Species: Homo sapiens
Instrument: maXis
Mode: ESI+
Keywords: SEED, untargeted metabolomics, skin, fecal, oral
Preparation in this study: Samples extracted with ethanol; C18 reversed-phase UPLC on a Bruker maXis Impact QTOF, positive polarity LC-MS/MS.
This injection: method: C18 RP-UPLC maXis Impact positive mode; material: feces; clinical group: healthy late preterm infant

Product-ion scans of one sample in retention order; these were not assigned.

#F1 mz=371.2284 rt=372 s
85.026 (100), 95.082 (7), 97.097 (14), 125.091 (18), 127.107 (8), 144.095 (17), 149.054 (19), 215.016 (12), 245.062 (8), 311.210 (19)

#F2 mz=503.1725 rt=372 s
99.040 (4), 105.029 (14), 149.054 (100), 150.058 (12), 193.077 (4)

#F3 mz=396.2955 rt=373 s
81.067 (4), 85.026 (82), 95.082 (9), 109.096 (8), 144.096 (18), 161.126 (4), 217.187 (8), 337.222 (4), 373.210 (5), 396.295 (100)

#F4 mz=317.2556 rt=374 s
95.082 (6), 105.029 (39), 149.054 (100), 150.057 (10)

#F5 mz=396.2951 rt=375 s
81.067 (5), 85.025 (100), 86.029 (5), 95.082 (8), 109.097 (6), 135.111 (4), 144.096 (21), 396.295 (80)

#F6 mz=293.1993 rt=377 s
81.031 (8), 81.067 (7), 95.046 (30), 95.081 (8), 107.080 (7), 121.060 (8), 151.105 (100), 152.109 (7), 215.013 (13), 293.199 (72)

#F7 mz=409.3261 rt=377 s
84.078 (100), 125.090 (8), 129.098 (6), 130.080 (62), 147.106 (35), 295.146 (8), 346.297 (12), 407.132 (7), 407.225 (11), 409.328 (26)

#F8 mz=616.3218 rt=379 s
152.064 (15), 188.084 (47), 206.094 (9), 220.028 (7), 294.061 (7), 313.261 (100), 314.264 (18), 514.272 (12), 532.283 (34), 533.284 (10)

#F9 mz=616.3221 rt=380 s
122.054 (11), 152.064 (10), 188.084 (40), 206.093 (11), 313.261 (100), 314.265 (22), 514.272 (16), 532.281 (41), 533.287 (12), 580.303 (8)

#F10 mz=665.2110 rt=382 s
337.092 (73), 338.096 (15), 351.106 (100), 352.110 (23)

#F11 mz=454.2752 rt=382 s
81.068 (5), 95.082 (7), 125.091 (6), 239.223 (5), 257.238 (8), 282.270 (27), 313.261 (100), 314.266 (21), 369.181 (8), 451.256 (7)

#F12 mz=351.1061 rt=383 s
79.052 (7), 93.068 (11), 105.032 (16), 107.082 (9), 135.112 (7), 149.053 (8), 151.106 (17), 277.207 (7), 349.189 (7), 351.105 (100)
